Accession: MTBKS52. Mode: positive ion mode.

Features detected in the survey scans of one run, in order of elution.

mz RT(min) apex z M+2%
482.441 16.05 2.1e1 - -
529.328 16.05 2.1e1 - -
611.459 16.05 1.3e1 - -
596.563 16.06 5.3e1 - -
562.489 16.06 4.7e1 - -
524.472 16.06 4.2e1 - -
140.992 16.06 3.3e1 - -
141.987 16.06 3.1e1 - -
494.437 16.06 2.3e1 - -
621.396 16.06 1.9e1 - -
471.300 16.06 1.8e1 - -
550.480 16.07 5.8e1 - -
367.265 16.07 5.0e1 - -
732.677 16.07 2.2e1 - -
728.641 16.07 2.1e1 - -
624.589 16.08 4.8e1 - -
560.474 16.08 3.8e1 - -
666.631 16.08 3.4e1 - -
702.648 16.08 3.1e1 - -
694.618 16.08 2.6e1 - -
508.464 16.08 2.5e1 - -
496.449 16.08 2.5e1 - -
673.571 16.08 2.2e1 - -
598.474 16.08 2.3e1 - -
928.156 16.08 1.0e1 - -
628.527 16.09 3.8e1 - -
862.414 16.09 3.4e1 - -
619.551 16.09 3.4e1 - -
615.513 16.09 2.2e1 - -
613.492 16.09 1.7e1 - -
699.591 16.09 1.3e1 - -
457.248 16.09 1.2e1 - -
652.624 16.10 4.4e1 - -
635.572 16.10 3.9e1 - -
595.557 16.10 3.4e1 - -
142.992 16.10 1.8e1 - -
687.599 16.10 1.4e1 - -
688.618 16.11 4.0e1 - -
565.513 16.11 3.7e1 - -
145.954 16.11 2.9e1 - -
537.477 16.11 2.8e1 - -
720.670 16.11 2.4e1 1 -
626.613 16.11 2.3e1 - -
736.660 16.11 2.1e1 - -
662.601 16.12 5.1e1 - -
676.619 16.12 4.1e1 - -
570.542 16.12 3.7e1 - -
186.981 16.12 2.1e1 - -
170.097 16.12 1.4e1 - -
545.423 16.12 1.3e1 - -
621.570 16.13 5.3e1 - -
605.530 16.13 4.2e1 - -
551.488 16.13 3.6e1 - -
534.457 16.13 3.5e1 - -
583.544 16.13 3.4e1 - -
702.616 16.13 2.8e1 - -
884.372 16.13 2.8e1 - -
535.459 16.13 2.1e1 - -
500.490 16.13 1.4e1 - -
548.475 16.13 3.7e1 - -
647.568 16.13 3.1e1 - -
443.301 16.13 1.6e1 - -
582.537 16.14 5.5e1 - -
593.540 16.14 4.7e1 - -
644.550 16.14 4.3e1 - -
658.564 16.14 4.2e1 - -
510.472 16.14 3.6e1 - -
597.550 16.14 3.4e1 - -
600.507 16.15 3.4e1 - -
397.268 16.15 2.4e1 - -
734.684 16.15 2.0e1 - -
102.096 16.15 1.5e1 - -
665.486 16.15 8.1e0 - -
646.576 16.17 5.2e1 - -
562.476 16.17 4.9e1 - -
704.638 16.17 4.1e1 - -
129.990 16.17 3.2e1 - -
684.591 16.17 2.5e1 - -
427.275 16.17 2.0e1 - -
513.484 16.17 1.3e1 - -
653.515 16.17 1.3e1 - -
660.580 16.18 5.4e1 - -
616.530 16.18 4.7e1 - -
581.526 16.18 4.0e1 - -
603.520 16.18 3.6e1 - -
686.596 16.18 3.3e1 - -
598.581 16.18 3.1e1 - -
669.568 16.18 2.4e1 - -
521.447 16.18 1.8e1 - -
145.965 16.18 1.7e1 - -
883.384 16.19 3.4e1 - -
265.958 16.19 3.3e1 - -
354.354 16.19 2.5e1 - -
243.875 16.19 2.1e1 - -
549.479 16.19 3.5e1 - -
631.536 16.19 3.1e1 - -
520.458 16.19 2.5e1 - -
622.383 16.19 1.1e1 - -
534.454 16.20 3.4e1 - -
861.417 16.20 3.3e1 - -
143.960 16.20 3.3e1 - -
140.996 16.20 2.7e1 - -
535.456 16.20 2.2e1 - -
578.522 16.21 5.7e1 - -
561.479 16.21 3.4e1 - -
338.321 16.21 3.4e1 - -
546.463 16.21 3.2e1 - -
656.542 16.21 3.2e1 - -
443.322 16.21 2.4e1 - -
665.618 16.21 2.4e1 - -
304.959 16.21 2.0e1 - -
559.464 16.21 1.3e1 - -
624.585 16.22 5.1e1 - -
660.590 16.22 4.7e1 - -
337.311 16.22 4.5e1 - -
595.547 16.22 4.2e1 - -
614.527 16.22 3.2e1 - -
587.480 16.22 2.5e1 - -
500.480 16.22 1.8e1 - -
712.595 16.22 1.6e1 - -
186.153 16.22 1.2e1 - -
304.285 16.22 8.3e0 - -
602.514 16.23 4.9e1 - -
672.591 16.23 3.6e1 1 -
563.485 16.23 3.1e1 - -
525.480 16.23 2.6e1 - -
102.131 16.23 2.3e1 - -
290.191 16.23 2.0e1 - -
545.431 16.23 1.8e1 - -
217.097 16.23 1.6e1 - -
664.613 16.24 5.7e1 - -
678.621 16.24 4.8e1 - -
536.478 16.24 4.8e1 - -
610.564 16.24 4.4e1 - -
574.485 16.24 3.8e1 - -
146.981 16.24 3.7e1 - -
560.479 16.24 3.6e1 - -
631.543 16.24 3.6e1 - -
498.466 16.24 2.9e1 - -
670.572 16.24 2.9e1 - -
728.605 16.24 2.3e1 - -
528.500 16.24 2.0e1 - -
730.627 16.24 2.0e1 - -
750.684 16.24 1.2e1 - -
505.407 16.24 1.0e1 - -
393.269 16.24 1.0e1 - -
526.485 16.24 4.5e1 - -
649.584 16.24 3.0e1 - -
692.634 16.25 4.9e1 - -
630.552 16.25 4.6e1 - -
441.282 16.25 3.8e1 - -
621.560 16.25 3.5e1 - -
625.586 16.25 3.1e1 - -
362.913 16.25 1.7e1 - -
186.145 16.25 1.6e1 - -
835.344 16.25 1.2e1 - -
576.508 16.26 5.8e1 - -
644.564 16.26 4.5e1 - -
605.522 16.26 4.5e1 - -
579.518 16.26 4.2e1 - -
567.523 16.26 3.7e1 - -
510.463 16.26 3.5e1 - -
629.531 16.26 2.9e1 - -
397.271 16.26 2.7e1 - -
535.470 16.26 2.0e1 - -
430.884 16.26 1.8e1 - -
401.914 16.26 9.8e0 - -
581.529 16.27 4.1e1 - -
684.584 16.27 2.5e1 - -
558.459 16.27 2.2e1 - -
171.147 16.27 9.8e0 - -
197.969 16.27 8.1e0 - -
540.506 16.28 4.8e1 - -
666.621 16.28 4.4e1 - -
575.469 16.28 2.7e1 - -
124.091 16.28 1.5e1 - -
113.018 16.28 1.3e1 - -
662.602 16.29 5.6e1 - -
646.566 16.29 4.8e1 - -
714.629 16.29 3.2e1 - -
102.134 16.29 2.1e1 - -
607.541 16.30 5.0e1 - -
676.614 16.30 4.7e1 - -
129.992 16.30 2.6e1 - -
556.546 16.30 2.4e1 - -
725.607 16.30 1.4e1 - -
538.490 16.30 5.0e1 1 -
577.493 16.30 3.1e1 - -
687.595 16.30 2.6e1 - -
668.553 16.30 2.3e1 - -
145.953 16.30 1.9e1 - -
685.578 16.30 1.7e1 - -
570.451 16.30 1.4e1 - -
674.599 16.31 4.4e1 - -
265.954 16.31 4.2e1 - -
600.494 16.31 3.1e1 - -
670.565 16.31 2.9e1 - -
718.658 16.31 2.5e1 - -
862.391 16.31 1.5e1 - -
754.668 16.31 1.2e1 - -
